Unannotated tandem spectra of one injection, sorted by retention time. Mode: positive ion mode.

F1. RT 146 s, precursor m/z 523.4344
59.064: 34.1; 104.107: 8.0; 184.072: 46.8; 195.033: 16.5; 403.217: 100.0; 421.222: 12.1; 463.213: 25.4; 487.408: 13.0; 505.359: 13.2; 505.417: 39.7; 506.357: 17.7; 523.429: 9.0

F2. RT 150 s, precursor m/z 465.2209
119.085: 11.6; 131.085: 4.2; 145.099: 4.4; 220.126: 31.9; 223.150: 30.8; 225.065: 5.5; 235.149: 100.0; 237.161: 43.5; 281.116: 20.4; 299.122: 6.3; 313.139: 15.0; 331.147: 99.6; 361.196: 6.9; 465.219: 31.8

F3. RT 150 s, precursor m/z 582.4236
184.073: 11.3; 300.289: 6.2; 506.359: 6.6; 524.370: 100.0; 582.420: 10.4

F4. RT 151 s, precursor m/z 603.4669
321.210: 100.0; 339.221: 26.4; 603.465: 79.7

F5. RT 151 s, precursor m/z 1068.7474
104.110: 8.7; 487.278: 13.9; 506.359: 5.8; 524.361: 15.0; 524.387: 9.8; 546.349: 100.0; 547.362: 8.0; 1032.685: 11.0; 1047.777: 8.3

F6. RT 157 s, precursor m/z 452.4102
89.061: 13.8; 133.086: 21.9; 177.112: 6.3; 239.150: 100.0; 435.369: 42.4

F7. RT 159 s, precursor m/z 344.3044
58.067: 2.3; 120.060: 1.0; 152.062: 1.5; 215.029: 1.6; 228.092: 1.1; 268.300: 13.0; 327.078: 21.0; 327.191: 1.6; 344.309: 100.0

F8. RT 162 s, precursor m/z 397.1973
119.087: 66.9; 133.066: 22.6; 135.080: 12.0; 147.117: 5.0; 149.021: 15.1; 256.972: 6.6; 262.154: 13.3; 263.131: 6.7; 263.141: 10.0; 337.204: 7.6; 380.217: 22.1; 397.201: 100.0

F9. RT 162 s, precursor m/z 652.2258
184.070: 15.5; 184.078: 7.2; 185.074: 4.8; 186.078: 8.0; 321.211: 37.0; 579.249: 11.4; 581.246: 11.4; 633.243: 8.9; 635.282: 100.0

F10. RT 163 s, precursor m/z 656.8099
526.184: 4.1; 527.185: 9.7; 581.242: 8.8; 582.245: 10.6; 583.248: 38.7; 637.306: 23.3; 639.312: 100.0; 656.811: 5.9

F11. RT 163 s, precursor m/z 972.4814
581.242: 14.4; 637.305: 100.0; 654.332: 25.4; 972.482: 18.7

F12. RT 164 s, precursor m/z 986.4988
581.226: 5.8; 581.244: 16.3; 637.304: 98.1; 654.328: 11.0; 654.352: 8.6; 659.291: 11.1; 675.277: 4.8; 676.253: 7.0; 682.363: 100.0; 683.352: 4.8; 986.492: 31.6

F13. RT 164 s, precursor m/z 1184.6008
397.201: 4.4; 531.274: 100.0; 548.299: 10.4; 637.302: 5.1; 1184.599: 36.2

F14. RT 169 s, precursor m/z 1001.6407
151.096: 49.2; 152.100: 5.6; 256.261: 5.2; 347.315: 44.6; 348.318: 23.4; 364.342: 100.0; 365.105: 7.2; 365.127: 4.3; 365.346: 54.2; 637.315: 4.0; 1001.633: 45.2

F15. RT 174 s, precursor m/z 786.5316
184.073: 5.3; 256.263: 100.0; 531.277: 7.0; 786.538: 27.2

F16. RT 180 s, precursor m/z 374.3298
109.101: 4.0; 121.101: 11.6; 123.115: 6.0; 135.119: 11.2; 149.136: 5.8; 165.164: 4.1; 247.241: 31.0; 265.251: 91.4; 283.261: 13.4; 314.304: 12.9; 339.290: 100.0; 357.298: 99.1; 374.327: 26.0

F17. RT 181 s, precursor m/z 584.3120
131.088: 4.4; 159.080: 23.9; 175.016: 5.1; 195.031: 5.1; 483.198: 15.9; 539.255: 100.0; 584.311: 89.5

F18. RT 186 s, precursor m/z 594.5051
279.229: 5.6; 391.354: 6.7; 405.371: 6.3; 477.394: 5.0; 523.448: 8.0; 541.463: 24.0; 559.473: 100.0; 577.486: 54.1; 594.509: 9.0

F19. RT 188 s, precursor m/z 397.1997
119.088: 83.0; 149.022: 54.0; 150.028: 22.0; 216.946: 13.2; 232.986: 4.6; 250.079: 4.7; 256.957: 28.8; 262.161: 19.4; 277.025: 24.9; 379.301: 61.1; 380.208: 8.7; 380.242: 70.0; 397.202: 100.0

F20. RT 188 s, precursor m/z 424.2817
85.119: 3.9; 96.990: 2.1; 149.022: 12.7; 222.128: 2.4; 232.994: 6.5; 237.151: 38.4; 239.144: 4.9; 252.138: 3.4; 266.153: 10.1; 378.273: 2.1; 407.329: 6.5; 407.351: 16.1; 422.266: 8.8; 424.284: 100.0

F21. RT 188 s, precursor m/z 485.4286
100.112: 37.4; 324.226: 5.7; 432.385: 19.9; 467.421: 10.4; 485.432: 100.0

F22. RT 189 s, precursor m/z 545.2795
144.946: 5.3; 183.042: 15.0; 229.001: 32.3; 379.107: 17.8; 435.169: 100.0; 545.279: 40.7

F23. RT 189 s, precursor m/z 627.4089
165.091: 15.1; 166.094: 9.8; 167.098: 7.2; 219.175: 100.0; 431.392: 4.8; 432.393: 24.9; 433.395: 27.0; 434.397: 46.1; 610.392: 8.1; 610.439: 4.9; 627.404: 28.7

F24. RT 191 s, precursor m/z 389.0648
116.967: 26.8; 195.035: 100.0; 371.055: 22.3; 389.065: 8.0

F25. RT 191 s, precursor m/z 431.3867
116.968: 8.4; 131.086: 3.2; 147.120: 3.3; 165.091: 25.6; 173.131: 6.6; 175.152: 4.2; 195.035: 29.6; 209.151: 6.6; 228.195: 5.8; 237.083: 44.3; 244.191: 18.3; 312.310: 4.7; 414.316: 3.1; 431.385: 100.0

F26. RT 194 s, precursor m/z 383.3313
323.226: 100.0; 341.236: 36.0; 383.331: 85.3

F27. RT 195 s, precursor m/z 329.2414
98.984: 6.3; 269.189: 9.2; 294.211: 2.4; 312.335: 2.5; 329.239: 100.0

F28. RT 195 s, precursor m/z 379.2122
76.038: 8.9; 101.063: 10.2; 149.019: 4.1; 149.024: 14.2; 151.093: 8.3; 251.202: 25.9; 308.225: 11.9; 326.229: 56.8; 338.204: 21.8; 344.246: 23.6; 362.253: 100.0; 379.211: 19.8

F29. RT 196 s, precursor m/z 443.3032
309.210: 17.8; 323.226: 100.0; 327.220: 8.1; 341.236: 35.3; 383.250: 30.2; 401.263: 4.3

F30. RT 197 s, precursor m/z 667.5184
309.212: 16.7; 323.226: 37.2; 327.221: 4.3; 341.238: 14.3; 383.246: 7.1; 607.496: 48.0; 625.491: 2.0; 625.517: 5.5; 626.103: 2.0; 667.520: 100.0

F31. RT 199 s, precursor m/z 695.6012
59.063: 6.1; 217.013: 8.4; 351.308: 100.0; 411.041: 12.1; 635.469: 13.8; 695.602: 20.8

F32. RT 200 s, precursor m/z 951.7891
309.209: 4.6; 323.226: 4.6; 607.495: 11.9; 667.517: 100.0; 891.761: 6.9; 951.796: 23.9

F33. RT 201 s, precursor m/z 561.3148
217.017: 100.0; 367.289: 7.0; 501.272: 11.3; 519.287: 7.2; 561.322: 6.0

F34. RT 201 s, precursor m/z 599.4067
219.173: 74.0; 220.177: 79.8; 221.180: 31.8; 539.232: 4.8; 582.376: 13.3; 599.404: 100.0

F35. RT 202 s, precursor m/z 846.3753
279.123: 8.7; 551.230: 14.9; 695.266: 5.9; 829.343: 100.0; 846.376: 61.3

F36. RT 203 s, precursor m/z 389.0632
116.968: 26.4; 134.979: 4.1; 195.036: 100.0; 371.055: 20.1; 389.062: 7.2

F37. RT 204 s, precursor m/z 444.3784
59.063: 74.1; 250.177: 3.4; 324.228: 12.5; 342.236: 3.0; 444.379: 100.0

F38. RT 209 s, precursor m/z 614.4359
89.062: 5.7; 135.075: 4.7; 165.126: 8.6; 245.229: 14.6; 263.240: 19.5; 281.239: 6.7; 281.251: 36.0; 299.257: 20.3; 317.265: 42.3; 561.496: 9.5; 569.374: 12.7; 569.388: 15.9; 579.497: 3.2; 614.443: 100.0

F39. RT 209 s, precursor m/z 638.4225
165.029: 31.6; 337.020: 22.6; 338.028: 17.0; 353.190: 34.7; 354.177: 17.4; 354.196: 43.4; 415.324: 37.6; 525.185: 21.2; 578.284: 7.4; 582.245: 22.3; 582.264: 7.4; 582.294: 14.8; 582.320: 22.3; 638.429: 100.0

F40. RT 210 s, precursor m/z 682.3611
59.063: 2.9; 119.088: 2.5; 411.175: 4.6; 525.229: 3.0; 581.240: 3.5; 581.284: 13.0; 637.344: 59.0; 665.342: 3.4; 682.364: 100.0

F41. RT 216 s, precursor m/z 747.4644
177.092: 20.0; 276.097: 15.8; 400.150: 8.5; 456.226: 9.9; 506.190: 51.1; 553.248: 5.8; 553.410: 7.3; 562.257: 62.7; 600.318: 5.9; 618.315: 100.0; 674.357: 8.8; 674.386: 37.1; 730.442: 31.9; 747.464: 24.0

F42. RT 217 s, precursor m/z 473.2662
59.062: 22.2; 59.069: 5.2; 116.962: 5.5; 189.142: 5.3; 195.034: 36.0; 237.092: 3.0; 279.096: 32.2; 473.264: 100.0

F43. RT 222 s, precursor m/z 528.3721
195.035: 14.3; 233.174: 4.1; 245.046: 24.4; 339.292: 6.5; 493.356: 10.9; 493.392: 25.2; 511.345: 100.0; 511.377: 9.0; 519.395: 5.1; 528.371: 51.1

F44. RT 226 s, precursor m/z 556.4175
133.070: 6.0; 177.090: 100.0; 195.025: 5.5; 283.075: 6.6; 286.310: 4.4; 357.070: 19.0; 371.219: 35.3; 373.085: 5.1; 373.101: 4.2; 451.370: 11.1; 496.241: 31.1; 539.284: 5.1

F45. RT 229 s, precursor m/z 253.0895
59.063: 35.3; 116.968: 62.0; 134.978: 6.0; 195.038: 100.0; 253.093: 11.6

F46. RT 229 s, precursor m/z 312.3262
57.071: 1.3; 71.084: 1.2; 88.075: 1.0; 118.084: 13.7; 193.130: 1.5; 256.266: 21.4; 277.215: 1.2; 295.196: 1.3; 312.326: 100.0

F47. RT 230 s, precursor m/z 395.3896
59.063: 20.9; 79.058: 6.4; 137.136: 8.4; 165.174: 9.2; 177.160: 14.3; 195.034: 11.7; 196.122: 7.5; 232.985: 8.2; 274.912: 11.9; 334.989: 6.6; 335.049: 13.1; 377.368: 20.9; 378.335: 24.5; 395.384: 100.0

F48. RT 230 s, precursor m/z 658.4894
133.068: 1.1; 133.091: 1.8; 177.092: 21.6; 177.113: 1.1; 459.258: 5.7; 459.285: 1.2; 598.357: 2.6; 658.491: 100.0

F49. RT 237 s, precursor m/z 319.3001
59.063: 8.3; 67.054: 2.9; 81.071: 19.4; 109.102: 15.0; 319.296: 100.0

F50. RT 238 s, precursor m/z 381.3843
59.061: 32.5; 172.942: 100.0; 181.091: 17.1; 195.041: 61.9; 198.184: 35.7; 200.969: 26.9; 238.991: 19.6; 260.955: 40.9; 278.972: 10.6; 321.092: 45.4; 321.218: 68.1; 336.316: 38.7; 336.323: 58.1

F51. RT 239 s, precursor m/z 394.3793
59.062: 100.0; 195.124: 10.1; 232.982: 5.1; 293.006: 4.5; 359.270: 5.4; 377.251: 9.2; 377.304: 4.1; 377.329: 6.8; 394.379: 48.3

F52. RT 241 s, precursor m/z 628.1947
223.063: 22.9; 267.000: 14.3; 281.051: 15.0; 285.008: 4.9; 297.083: 7.1; 341.017: 16.4; 355.070: 95.1; 371.101: 100.0; 389.108: 4.4; 429.086: 15.5; 445.120: 29.5; 593.155: 8.4; 611.335: 4.3; 628.194: 65.2

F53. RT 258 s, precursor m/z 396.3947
59.062: 100.0; 71.088: 4.9; 101.057: 12.0; 113.132: 4.9; 149.023: 58.4; 249.071: 13.8; 261.146: 11.2; 379.208: 27.0; 379.355: 7.6; 396.395: 42.5

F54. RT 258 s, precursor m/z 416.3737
129.056: 6.7; 225.181: 5.7; 299.150: 7.3; 319.276: 6.8; 371.306: 16.2; 398.331: 7.6; 399.249: 100.0; 399.331: 31.9; 399.355: 5.0

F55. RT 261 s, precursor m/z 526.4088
133.065: 10.3; 177.091: 63.9; 327.185: 22.5; 509.407: 5.4; 526.415: 100.0

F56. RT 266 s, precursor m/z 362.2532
164.080: 24.8; 215.193: 28.4; 241.988: 21.9; 251.199: 44.6; 280.226: 18.4; 308.226: 26.2; 326.236: 100.0; 327.253: 65.2; 327.293: 20.7; 344.237: 17.9; 344.248: 51.4; 345.298: 32.7; 345.336: 18.0; 362.258: 58.5

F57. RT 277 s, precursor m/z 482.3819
89.061: 10.9; 133.064: 25.5; 133.089: 17.1; 177.089: 78.1; 283.145: 8.4; 283.169: 100.0; 299.076: 8.7; 362.310: 11.5; 404.335: 8.1; 422.333: 31.4; 441.298: 22.1; 447.429: 8.5; 465.371: 13.5; 465.386: 29.2

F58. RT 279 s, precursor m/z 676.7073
303.304: 6.1; 304.308: 4.9; 321.316: 11.3; 322.319: 11.5; 338.342: 100.0; 339.346: 98.5

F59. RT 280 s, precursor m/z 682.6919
237.165: 6.9; 344.352: 100.0; 345.228: 4.7; 345.356: 95.0; 383.258: 5.0; 622.303: 6.4; 622.325: 9.0; 637.431: 6.5; 682.687: 36.7

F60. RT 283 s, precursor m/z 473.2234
147.020: 11.1; 165.031: 4.3; 229.002: 4.2; 305.034: 5.1; 361.097: 11.4; 417.160: 100.0; 473.222: 42.1

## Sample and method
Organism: Homo sapiens
This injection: material: serum; method: positive mode; clinical group: stopped therapy within 6 months due to arthralgia; treatment: before aromatase inhibitor therapy; time: baseline
Project: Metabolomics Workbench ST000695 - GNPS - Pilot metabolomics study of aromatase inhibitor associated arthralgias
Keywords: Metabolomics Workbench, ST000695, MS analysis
